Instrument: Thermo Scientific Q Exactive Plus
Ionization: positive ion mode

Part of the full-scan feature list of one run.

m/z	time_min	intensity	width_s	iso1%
937.515	13.10	2.0e6	3	55
366.285	13.10	1.7e6	3	-
109.028	13.10	1.6e6	3	-
454.338	13.10	1.5e6	2	-
959.497	13.10	1.3e6	3	60
306.279	13.10	1.3e6	4	16
331.102	13.10	1.3e6	3	-
331.284	13.10	8.9e5	5	-
954.542	13.10	8.8e5	3	50
373.272	13.10	8.7e5	6	24
551.395	13.10	8.2e5	5	70
457.368	13.10	8.1e5	3	-
439.357	13.10	7.1e5	3	-
199.169	13.10	6.7e5	4	-
672.416	13.10	6.0e5	4	36
169.050	13.10	5.2e5	3	-
529.382	13.12	1.1e6	5	45
507.369	13.13	1.0e6	6	51
437.341	13.13	9.5e5	3	32
512.478	13.13	7.9e5	3	-
455.352	13.14	1.6e6	4	34
313.274	13.14	8.9e5	4	-
441.380	13.14	8.5e5	3	-
354.285	13.16	4.5e6	5	17
600.432	13.16	2.4e6	5	32
485.356	13.16	1.2e6	5	49
463.343	13.16	1.1e6	4	53
437.194	13.16	9.9e5	3	-
466.293	13.16	8.6e5	3	27
399.358	13.16	7.8e5	3	-
279.232	13.16	5.5e5	4	-
512.343	13.17	4.4e6	4	27
424.282	13.17	2.9e6	3	22
397.310	13.17	1.5e6	3	30
415.321	13.17	1.1e6	3	27
672.489	13.17	1.1e6	7	37
275.123	13.17	5.4e5	2	-
723.431	13.17	5.2e5	3	-
584.401	13.18	1.1e6	5	28
510.283	13.18	6.0e5	4	29
441.329	13.18	5.7e5	6	55
401.342	13.20	2.5e6	4	29
297.233	13.20	2.3e6	3	22
329.269	13.20	6.5e5	4	-
383.331	13.21	3.2e6	3	32
296.147	13.21	1.7e6	3	29
311.168	13.21	9.0e5	3	-
518.322	13.21	8.6e5	3	26
468.368	13.22	1.1e6	4	29
358.295	13.22	8.4e5	3	22
536.371	13.22	5.2e5	6	55
514.359	13.24	7.0e5	4	52
344.316	13.24	5.2e5	2	-
355.158	13.25	2.8e6	3	31
313.274	13.25	2.7e6	3	16
351.162	13.25	2.1e6	3	-
356.159	13.25	8.0e5	2	-
746.526	13.25	7.1e5	8	-
261.221	13.25	7.0e5	2	-
492.345	13.25	6.1e5	5	58
394.280	13.25	5.8e5	3	-
438.306	13.25	5.7e5	3	-
658.438	13.25	5.3e5	12	36
439.357	13.26	2.3e6	3	31
526.494	13.26	1.6e6	3	34
276.160	13.26	9.6e5	3	-
291.196	13.26	8.2e5	3	-
326.692	13.26	5.5e5	2	-
584.363	13.28	7.6e5	4	31
470.332	13.28	6.0e5	4	46
357.300	13.29	3.3e6	3	21
703.388	13.29	2.6e6	3	-
698.432	13.29	2.3e6	3	39
368.166	13.29	1.4e6	3	-
476.275	13.29	1.1e6	4	-
556.404	13.29	9.4e5	5	27
339.290	13.29	7.8e5	3	-
275.123	13.30	3.5e6	4	26
196.152	13.30	1.4e6	2	-
598.416	13.30	6.5e5	5	24
732.546	13.31	3.7e6	7	43
255.232	13.31	2.3e6	3	-
512.379	13.31	1.7e6	5	24
949.625	13.31	1.6e6	3	52
624.443	13.31	8.5e5	5	69
502.276	13.31	7.4e5	2	-
627.431	13.31	6.5e5	7	41
715.520	13.31	6.0e5	7	52
523.299	13.33	4.4e6	3	51
556.369	13.33	3.4e6	4	29
450.298	13.33	3.4e6	4	22
1018.631	13.33	3.2e6	2	127
770.965	13.33	1.5e6	3	94
1013.653	13.33	1.4e6	2	53
306.152	13.33	1.2e6	4	-
602.429	13.33	8.2e5	5	68
596.264	13.33	7.7e5	4	-
275.633	13.33	7.5e5	2	-
295.149	13.33	6.9e5	3	60
184.073	13.33	6.3e5	4	-
